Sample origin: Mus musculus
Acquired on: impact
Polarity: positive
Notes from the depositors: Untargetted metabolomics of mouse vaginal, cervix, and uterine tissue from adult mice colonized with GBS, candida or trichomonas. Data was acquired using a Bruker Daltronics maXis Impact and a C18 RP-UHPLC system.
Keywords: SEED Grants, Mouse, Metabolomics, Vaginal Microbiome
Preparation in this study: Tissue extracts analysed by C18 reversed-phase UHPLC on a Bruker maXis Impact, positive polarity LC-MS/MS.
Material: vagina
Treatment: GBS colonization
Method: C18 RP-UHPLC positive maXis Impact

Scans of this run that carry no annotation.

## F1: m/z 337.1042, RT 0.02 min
mz,abundance
269.9165,1149
276.9118,1221
294.9197,5092
296.9134,1171
308.9078,3447
312.9287,9999
313.9253,1352
314.9243,1066
326.9197,1094
337.1040,3244

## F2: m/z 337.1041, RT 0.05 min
mz,abundance
290.9008,1297
294.9182,5839
295.9152,1525
296.9140,1373
308.9061,3415
312.9274,9999
313.9306,2546
314.9277,1865
331.2177,1664
337.1036,3112

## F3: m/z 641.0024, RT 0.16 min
mz,abundance
446.8665,1028
464.8730,1076
518.0048,803
538.0132,713
582.0137,1568
601.9572,617
602.0237,9999
603.0229,1872
637.9691,721
641.0056,644

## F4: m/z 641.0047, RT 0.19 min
mz,abundance
428.8540,665
446.8627,873
538.0099,429
540.0129,589
562.0029,477
582.0150,867
602.0197,9999
603.0220,1171
637.9800,525
641.0045,774

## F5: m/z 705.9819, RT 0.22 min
mz,abundance
84.9583,296
582.0155,483
602.0217,3186
603.0259,382
622.0282,316
644.0103,9999
645.0153,1452
685.9860,534
686.9902,428
705.9808,5009

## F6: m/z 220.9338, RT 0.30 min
mz,abundance
84.9607,949
118.9197,1125
136.9307,2225
148.9005,555
154.9413,4641
170.9677,728
172.9521,5566
188.9743,706
190.9613,9999
208.9741,1213

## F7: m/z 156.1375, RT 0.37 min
mz,abundance
78.9868,533
97.0058,3454
103.9966,1071
106.9902,1098
125.0027,3332
133.9801,4873
134.9795,549
142.9846,9999
143.9845,2398
152.9522,986

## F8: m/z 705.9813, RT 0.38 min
mz,abundance
84.9118,316
582.0117,620
602.0237,4487
603.0209,650
622.0332,687
644.0101,9999
645.0127,1045
677.9956,346
685.9688,774
705.9808,6035

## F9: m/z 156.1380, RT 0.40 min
mz,abundance
78.9970,1283
97.0083,6762
103.9964,1228
106.9913,1936
120.0230,756
125.0027,3818
133.9800,4663
142.9844,9999
143.9846,1736
152.9500,901

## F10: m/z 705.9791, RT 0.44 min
mz,abundance
582.0113,530
602.0229,4502
603.0223,618
622.0255,815
644.0114,9999
645.0123,1217
665.9836,318
685.9743,640
705.9828,5761

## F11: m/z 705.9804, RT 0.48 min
mz,abundance
83.0204,390
84.9610,416
582.0127,437
602.0218,4260
603.0172,659
622.0294,1301
644.0112,9999
645.0134,1902
685.9779,1247
705.9844,5776

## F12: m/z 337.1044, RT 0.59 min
mz,abundance
269.9189,886
290.8983,1038
294.9165,5649
299.9044,1183
308.9037,2893
312.9275,9999
313.9291,2312
314.9283,1516
326.9200,1584
337.1043,4284

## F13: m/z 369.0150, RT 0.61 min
mz,abundance
58.9617,9999
120.9777,3901
136.9921,6000
243.9395,4394
245.9377,3654
247.9311,8764
271.9318,7260
297.9910,5903
329.8906,3828
354.8827,6791

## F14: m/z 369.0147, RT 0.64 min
mz,abundance
58.9623,9477
155.0014,4326
247.9321,9447
297.6807,4655
297.9908,8041
311.9445,4243
329.8967,5566
331.9516,5590
354.8856,9999
359.2424,5786

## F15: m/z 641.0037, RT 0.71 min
mz,abundance
446.8613,1117
455.9897,594
464.8715,762
538.0112,580
540.0104,668
582.0153,1401
602.0234,9999
603.0256,1764
622.0287,889
641.0026,646

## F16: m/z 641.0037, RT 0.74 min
mz,abundance
428.8494,756
446.8629,1310
447.8647,400
464.8719,1086
518.0038,635
540.0063,1042
582.0121,903
602.0226,9999
603.0208,1346
622.0280,925

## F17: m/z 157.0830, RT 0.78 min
mz,abundance
78.9983,1365
97.0074,3217
103.9955,890
106.9910,561
125.0026,1784
133.9800,2737
135.9743,450
142.9835,9999
143.9844,1344
151.9894,615

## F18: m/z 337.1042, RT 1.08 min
mz,abundance
294.9182,5566
299.9032,1091
306.9001,1023
308.9044,2176
312.9280,9999
313.9251,1266
314.9285,983
326.9138,1044
331.2155,1285
337.1039,2942

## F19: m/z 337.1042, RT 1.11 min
mz,abundance
294.9167,5219
299.9009,1621
306.9033,1095
308.9099,2898
312.9283,9999
313.9294,1730
314.9256,1881
317.9293,1095
331.2123,1343
337.1064,3781

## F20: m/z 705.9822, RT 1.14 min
mz,abundance
582.0316,579
590.7451,288
602.0223,3855
603.0201,536
622.0301,572
644.0095,9999
645.0157,1697
685.9772,820
703.9883,519
705.9791,5219

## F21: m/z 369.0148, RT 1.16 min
mz,abundance
58.9633,4921
138.9877,4145
156.9976,4013
247.9323,9999
269.9223,3747
297.9912,4389
310.9167,3259
327.9996,4502
331.9521,4301
354.8847,5165

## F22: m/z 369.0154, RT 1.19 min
mz,abundance
58.9614,5781
156.9965,3774
247.9323,9999
297.9893,5136
311.9460,3977
320.8905,3369
329.8889,3481
331.9519,4199
354.8851,6591
355.9536,4658

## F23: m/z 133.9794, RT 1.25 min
mz,abundance
96.9957,1775
103.9953,5995
113.0018,2373
124.9711,1920
133.9790,9999

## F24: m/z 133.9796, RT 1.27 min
mz,abundance
97.0053,2107
103.9968,4545
115.9714,2127
116.9310,1590
133.9805,9999

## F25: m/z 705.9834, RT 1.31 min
mz,abundance
84.9109,355
84.9613,605
582.0127,640
602.0247,4812
622.0293,484
644.0104,9999
645.0098,1343
685.9680,660
703.9830,437
705.9827,5776

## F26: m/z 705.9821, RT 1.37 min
mz,abundance
582.0151,763
602.0234,3071
603.0287,420
622.0354,629
644.0104,9999
645.0141,1110
677.9885,332
685.9714,565
703.9857,664
705.9792,5644

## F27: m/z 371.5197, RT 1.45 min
mz,abundance
58.9619,1549
155.0028,1367
156.9996,1789
247.9314,2859
271.9299,1400
297.9896,2054
307.9953,1516
354.8828,9999
355.8868,1566
359.2394,1450

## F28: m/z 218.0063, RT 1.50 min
mz,abundance
105.0355,2527
174.9854,4467
193.9516,1899
194.9411,2442
198.9350,2401
200.9443,3840
201.9505,2337
210.9488,1983
212.9531,4467
215.0199,9999

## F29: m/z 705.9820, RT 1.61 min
mz,abundance
582.0234,680
602.0231,3798
603.0250,544
622.0231,1285
644.0109,9999
645.0148,2068
646.0215,450
685.9713,896
703.9888,403
705.9821,6381

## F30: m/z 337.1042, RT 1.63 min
mz,abundance
294.9163,5126
295.9172,1177
296.9191,1194
308.9066,2893
309.9075,1061
312.9288,9999
313.9253,1372
314.9268,1138
326.9219,1077
337.1040,3171

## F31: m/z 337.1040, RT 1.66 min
mz,abundance
269.9192,1612
290.8990,959
294.9165,5546
308.9065,3178
312.9282,9999
313.9289,1820
314.9281,1083
326.9193,1021
331.2117,1135
337.1034,2416

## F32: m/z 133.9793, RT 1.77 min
mz,abundance
103.9973,6650
112.9999,1963
124.9765,3650
133.9806,9999

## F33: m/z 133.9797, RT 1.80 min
mz,abundance
56.9681,1539
103.9964,3828
113.0020,1322
115.9668,1172
133.9804,9999

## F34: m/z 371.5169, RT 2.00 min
mz,abundance
156.9985,1323
246.9191,1178
247.9324,4194
297.9902,1516
308.9962,1388
317.9963,1555
354.8863,9999
355.9612,1348
356.8888,1435
368.8856,1516

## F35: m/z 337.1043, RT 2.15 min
mz,abundance
276.9051,1062
290.8980,1964
294.9178,5175
295.9158,1316
308.9054,3586
312.9280,9999
313.9297,2159
314.9266,1422
326.9178,1522
337.1018,2365

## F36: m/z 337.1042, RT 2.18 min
mz,abundance
290.9016,1405
294.9185,4243
299.9043,2486
308.9096,3986
312.9283,9999
313.9283,1655
314.9259,1686
326.9170,1865
331.2157,1308
337.1028,3376

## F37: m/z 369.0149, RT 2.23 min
mz,abundance
58.9631,8974
138.9856,3752
247.9299,7533
265.9402,4567
271.9340,4304
297.9910,5302
329.8912,3623
329.9582,3413
354.8842,9999
355.9485,5092

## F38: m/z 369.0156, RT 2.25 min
mz,abundance
58.9629,9999
156.9969,3762
247.9329,6127
276.9850,3693
297.9872,4470
308.9987,4580
338.0025,3693
354.8833,4314
355.9567,4401
359.2462,4292

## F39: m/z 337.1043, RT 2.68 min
mz,abundance
269.9251,1144
290.9009,844
294.9184,5522
299.9030,931
308.9066,2788
312.9280,9999
313.9290,1587
314.9255,1857
331.2166,1022
337.1039,3027

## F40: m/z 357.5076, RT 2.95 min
mz,abundance
164.1060,2063
244.1170,773
248.9421,441
262.9177,630
263.9220,424
266.9501,461
269.9176,435
271.1413,9999
272.1432,1523
299.9055,481

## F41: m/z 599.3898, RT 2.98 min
mz,abundance
102.0911,5483
123.1184,1352
184.1720,989
202.1056,767
216.1222,3574
298.2011,2026
302.1945,870
385.2697,2866
416.2290,1254
599.3911,9999

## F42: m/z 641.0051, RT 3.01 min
mz,abundance
428.8599,469
446.8636,1140
464.8697,1488
540.0034,464
562.0076,507
582.0125,652
602.0226,9999
603.0223,1661
622.0221,575
641.0026,483

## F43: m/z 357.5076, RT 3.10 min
mz,abundance
164.1071,1686
202.1065,1172
248.9409,810
262.9171,1228
266.9496,958
271.1407,9999
271.9272,1131
272.1451,1432
299.8990,831
308.9087,1228

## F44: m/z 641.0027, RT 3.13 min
mz,abundance
129.1037,625
428.8560,546
446.8633,1036
464.8737,1543
518.0048,568
582.0111,794
602.0226,9999
603.0328,1301
604.0276,732
622.0178,552

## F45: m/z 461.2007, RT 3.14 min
mz,abundance
102.0926,746
202.1094,892
308.9059,589
368.8870,713
428.8513,1151
446.8651,1097
458.3350,573
459.1814,4006
459.3358,578
461.1993,9999

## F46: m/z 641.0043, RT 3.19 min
mz,abundance
86.0975,841
129.1035,1941
185.1638,1450
213.1606,846
446.8717,1614
488.2806,1534
582.0142,920
602.0221,9999
603.0242,1609
622.0244,1568

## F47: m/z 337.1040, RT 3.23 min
mz,abundance
136.0611,2529
148.0615,1166
164.1063,1465
165.1103,1202
294.9166,3149
308.9103,2195
312.9279,9999
313.9303,1609
314.9266,1269
337.1059,2369

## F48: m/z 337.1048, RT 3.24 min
mz,abundance
136.0614,2295
164.1055,1839
165.1111,991
204.1289,1260
294.9173,4780
308.9088,2086
312.9283,9999
313.9262,1648
314.9257,1955
337.1055,2519

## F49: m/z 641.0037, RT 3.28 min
mz,abundance
86.0969,814
129.1035,1512
446.8654,1512
464.8690,1015
582.0154,1094
602.0242,9999
603.0221,1202
622.0324,1202
638.2669,1361
641.0056,749

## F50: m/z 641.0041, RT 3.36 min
mz,abundance
129.1022,617
446.8652,1373
455.9802,820
464.8804,806
465.8622,617
582.0197,1933
602.0229,9999
603.0181,1149
622.0307,1633
640.9993,680

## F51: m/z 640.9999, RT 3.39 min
mz,abundance
86.0940,1135
446.8710,1919
464.8692,1522
518.0023,756
562.0126,1181
582.0173,1605
602.0262,9999
603.0233,1421
604.0394,756
622.0142,1061

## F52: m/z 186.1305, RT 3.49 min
mz,abundance
61.0102,677
79.0218,796
84.9606,2169
133.9799,1731
138.9901,746
142.9843,5190
158.9915,1235
171.9780,884
172.9626,1110
174.9849,9999

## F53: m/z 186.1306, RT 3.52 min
mz,abundance
84.9596,1720
120.9790,673
133.9800,1860
138.9632,720
142.9848,4887
156.9734,787
158.9921,1319
170.9626,1013
172.9680,1813
174.9834,9999

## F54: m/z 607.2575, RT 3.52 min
mz,abundance
386.9070,277
430.3351,219
446.8658,488
548.7967,269
584.8110,296
607.2590,9999

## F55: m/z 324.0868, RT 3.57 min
mz,abundance
216.9769,9999
217.9769,1614
218.9559,651
218.9785,842
232.9718,3183
234.9886,2851
236.9781,991
250.9795,1621
299.9062,736
301.0720,2003

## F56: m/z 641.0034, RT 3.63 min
mz,abundance
129.1017,1947
136.0692,961
428.8469,1080
446.8582,1432
464.8773,823
582.0247,926
602.0212,9999
603.0269,2135
622.0279,961
622.2994,892

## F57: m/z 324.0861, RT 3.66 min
mz,abundance
216.9765,9999
217.9752,881
218.9720,1305
232.9737,2475
234.9867,4541
236.9754,1030
250.9835,853
252.9711,832
269.9206,1389
301.0724,1756

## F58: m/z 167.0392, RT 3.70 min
mz,abundance
84.9604,9999
102.9699,3195
120.9804,2671
133.9875,424
138.9661,232
138.9919,2114
142.9849,953
157.0029,251
158.9913,239
162.0078,442

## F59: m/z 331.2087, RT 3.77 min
mz,abundance
171.0131,1106
226.9654,647
239.9346,407
244.9693,397
265.0761,385
269.9193,674
299.9056,360
308.9049,379
329.1932,2492
331.2090,9999

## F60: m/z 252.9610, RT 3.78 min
mz,abundance
166.9934,1185
173.0069,1666
176.9369,1040
194.9467,1660
232.9347,1371
234.9524,9999
236.9465,1034
239.9350,1022
248.9433,1671
252.9597,6835

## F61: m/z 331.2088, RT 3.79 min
mz,abundance
155.0145,530
171.0139,817
232.9350,400
260.9116,561
265.0790,478
269.9124,387
290.9001,491
299.8999,535
329.1945,2203
331.2086,9999

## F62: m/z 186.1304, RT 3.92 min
mz,abundance
61.0125,2973
79.0217,1852
84.9600,2744
142.9846,2829
156.9749,1322
158.9900,1265
172.9670,2602
174.9849,9999
175.9855,1279
179.9665,1165

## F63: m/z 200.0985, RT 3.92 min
mz,abundance
106.9920,712
125.0031,1417
138.9652,576
156.9740,991
174.9834,9999
175.9811,635
176.9805,6493
186.9935,625
192.9845,1618
194.9897,4829

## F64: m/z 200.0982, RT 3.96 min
mz,abundance
97.0080,876
125.0038,1448
133.0082,736
156.9733,758
174.9833,9999
175.9827,752
176.9805,5039
186.9937,645
192.9900,1024
194.9905,4497

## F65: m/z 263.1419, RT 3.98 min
mz,abundance
116.0051,3484
124.0021,2500
125.0104,2274
133.0077,2130
156.9996,9999
172.9981,6284
175.0044,2374
186.9934,1911
193.0118,2024
255.0950,1442

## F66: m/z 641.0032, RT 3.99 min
mz,abundance
110.0709,1196
120.0793,2054
129.1002,897
136.0746,1543
446.8599,1301
455.9870,1051
582.0021,1070
602.0242,9999
603.0250,1350
637.9586,820

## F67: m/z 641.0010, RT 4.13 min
mz,abundance
120.0798,1786
129.1023,1222
155.0739,1692
187.1055,1481
428.8478,1234
446.8606,1727
464.8869,1175
518.0054,1328
602.0225,9999
638.3057,1163

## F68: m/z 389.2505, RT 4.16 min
mz,abundance
58.9635,517
336.9088,649
346.8931,278
354.9254,671
355.9540,278
364.9123,469
373.9625,461
382.9175,442
387.2391,279
389.2502,9999

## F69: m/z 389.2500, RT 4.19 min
mz,abundance
58.9621,366
336.9143,862
354.9223,702
364.9111,649
368.8782,345
370.8831,371
373.9650,347
382.9168,360
387.2345,629
389.2505,9999

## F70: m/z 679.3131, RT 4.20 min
mz,abundance
129.1033,619
136.0758,371
155.0741,427
622.0265,879
679.3150,9999

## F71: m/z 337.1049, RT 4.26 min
mz,abundance
276.9085,1014
294.9171,5903
295.9167,1348
296.9186,1038
308.9072,2610
312.9290,9999
313.9248,1075
314.9292,1196
326.9126,911
337.1066,1797

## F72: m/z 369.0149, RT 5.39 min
mz,abundance
58.9626,9999
145.1015,4604
193.9458,5117
202.9509,3733
247.9288,8134
271.9302,4577
313.9427,4526
317.9947,5908
331.9540,6982
353.9557,3733

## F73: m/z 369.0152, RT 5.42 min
mz,abundance
58.9632,9999
150.0896,3820
155.0010,6205
156.9981,5678
247.9292,8090
271.9368,5000
287.9473,4006
297.9923,5966
309.9491,5131
317.9941,5024

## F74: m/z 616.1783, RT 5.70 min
mz,abundance
393.9729,142
477.9894,170
540.0063,555
555.1658,200
557.1635,2593
558.0192,192
558.1664,1133
559.1644,205
614.1819,897
616.1783,9999

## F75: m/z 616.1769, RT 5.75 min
mz,abundance
498.1495,146
540.0049,127
555.1691,182
556.1700,76
557.1639,3344
558.0189,72
558.1660,1249
559.1672,242
614.1814,694
616.1771,9999

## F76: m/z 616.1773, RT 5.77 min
mz,abundance
498.1497,127
499.1507,73
540.0062,86
555.1666,214
556.1710,90
557.1638,3479
558.1669,1251
559.1689,283
614.1827,727
616.1778,9999

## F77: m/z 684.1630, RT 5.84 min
mz,abundance
521.1396,4189
522.1417,1158
539.1507,1943
594.1707,3833
595.1757,2192
612.1832,878
656.1681,9999
657.1729,4877
680.4660,785
681.4583,973

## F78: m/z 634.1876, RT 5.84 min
mz,abundance
184.0743,1708
557.1650,1664
558.1753,659
571.7579,508
604.1419,559
614.1834,841
616.1812,9999
617.1805,3728
632.1750,1582
634.1891,634

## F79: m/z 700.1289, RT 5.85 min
mz,abundance
184.0731,679
644.0100,854
663.1315,656
672.1349,4455
673.1375,1523
674.1478,845
688.1434,656
690.1450,9999
691.1495,4419
692.1464,606

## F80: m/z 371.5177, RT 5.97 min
mz,abundance
58.9631,9999
138.9874,7856
247.9340,9247
271.9318,6547
288.9875,6547
306.9988,6747
318.0026,8730
331.9513,6030
337.0735,8490
353.9561,6786

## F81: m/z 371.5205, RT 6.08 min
mz,abundance
58.9620,5864
184.0737,4108
185.9495,3506
247.9329,9999
255.2330,4794
285.9843,3972
297.9910,4082
307.9927,3972
353.9585,3069
355.9563,5258

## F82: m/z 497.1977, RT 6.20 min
mz,abundance
104.1092,1096
184.0723,9999
185.0759,1028
228.9790,900
343.2026,785
361.2017,677
361.2742,1028
457.2348,832
479.1909,954
497.1986,2477

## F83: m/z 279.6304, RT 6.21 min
mz,abundance
86.0976,2241
104.1076,3276
125.0001,2551
149.0123,3447
154.9423,3586
167.0236,2307
172.9521,4502
184.0721,8080
190.9630,9999
216.9798,3098

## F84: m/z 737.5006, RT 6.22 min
mz,abundance
184.0730,1084
737.5015,9999

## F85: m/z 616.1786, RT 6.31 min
mz,abundance
184.0724,610
413.9773,427
475.9996,361
477.9905,980
540.0074,2037
557.1650,3337
558.0191,737
558.1718,1330
614.1771,660
616.1771,9999

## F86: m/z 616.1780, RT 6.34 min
mz,abundance
184.0734,737
393.9719,737
413.9743,451
477.9865,954
540.0056,2132
557.1609,2978
558.0159,710
558.1616,1092
614.1765,710
616.1766,9999

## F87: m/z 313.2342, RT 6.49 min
mz,abundance
105.0351,1058
131.0038,513
149.0591,2445
190.9622,1077
216.9715,507
269.9206,494
299.9040,659
308.9136,950
313.2354,9999

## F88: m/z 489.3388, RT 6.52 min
mz,abundance
184.0743,341
368.8860,192
419.1782,790
428.8531,257
437.1895,1115
438.1853,323
442.2013,128
446.8630,534
448.8522,140
489.3401,9999

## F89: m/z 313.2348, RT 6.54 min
mz,abundance
84.9582,578
105.0346,771
149.0586,2944
184.0710,604
269.9183,1302
311.1901,558
313.2346,9999

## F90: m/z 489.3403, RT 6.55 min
mz,abundance
184.0754,329
269.2444,206
368.8912,132
419.1787,512
420.1805,264
428.8562,373
437.1898,1417
438.1906,310
446.8618,359
489.3397,9999

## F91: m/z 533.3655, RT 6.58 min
mz,abundance
81.0704,362
184.0743,365
389.3060,2427
390.3090,1479
395.2813,343
531.2790,212
533.3661,9999

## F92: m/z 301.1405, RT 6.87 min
mz,abundance
164.0583,1131
176.0590,5034
182.0702,1197
190.9612,2634
192.0526,4079
194.0694,9999
210.9699,1284
228.9781,1431
248.9397,1664
266.9520,4123

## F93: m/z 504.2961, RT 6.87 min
mz,abundance
102.0915,1483
184.0723,466
206.0681,212
283.2632,9999
284.2681,1394
341.3067,562
380.3123,956
381.3163,278
459.2478,236
504.2953,2810

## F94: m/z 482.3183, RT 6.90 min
mz,abundance
184.0742,300
283.2622,9999
284.2671,2252
308.2953,254
310.3120,342
339.2827,220
341.3038,1369
342.3115,317
482.3156,518

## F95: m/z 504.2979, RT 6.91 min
mz,abundance
102.0924,1110
184.0753,732
222.0416,259
283.2633,9999
284.2662,2027
285.2704,365
341.3028,722
380.3110,661
461.2725,303
504.2969,3039

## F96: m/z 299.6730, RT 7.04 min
mz,abundance
136.9312,2414
154.9423,3508
172.9514,4455
184.0729,4379
190.9625,9999
208.9733,2225
216.9758,2712
228.9780,5307
246.9878,2839
266.9493,2149

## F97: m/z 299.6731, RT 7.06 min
mz,abundance
136.9299,1352
154.9415,2510
172.9509,4694
184.0733,2046
190.9614,9999
216.9796,2185
228.9781,3398
246.9898,2240
248.9395,1741
266.9496,2724

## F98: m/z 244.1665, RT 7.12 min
mz,abundance
116.9684,2666
134.9793,4668
152.9883,7929
170.9991,8002
186.9941,2381
193.1175,2192
203.1369,1537
207.1348,2104
212.1465,4414
221.1485,9999

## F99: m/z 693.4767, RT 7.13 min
mz,abundance
86.0971,358
104.1056,330
126.0540,393
184.0725,9999
185.0750,624
311.2941,1130
370.2611,358
495.2383,390
513.3632,323
693.4764,8661

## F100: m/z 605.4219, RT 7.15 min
mz,abundance
104.1073,151
184.0730,3471
341.3088,216
342.3080,297
463.3099,164
463.3442,146
465.3455,169
473.3050,209
495.2339,156
605.4226,9999
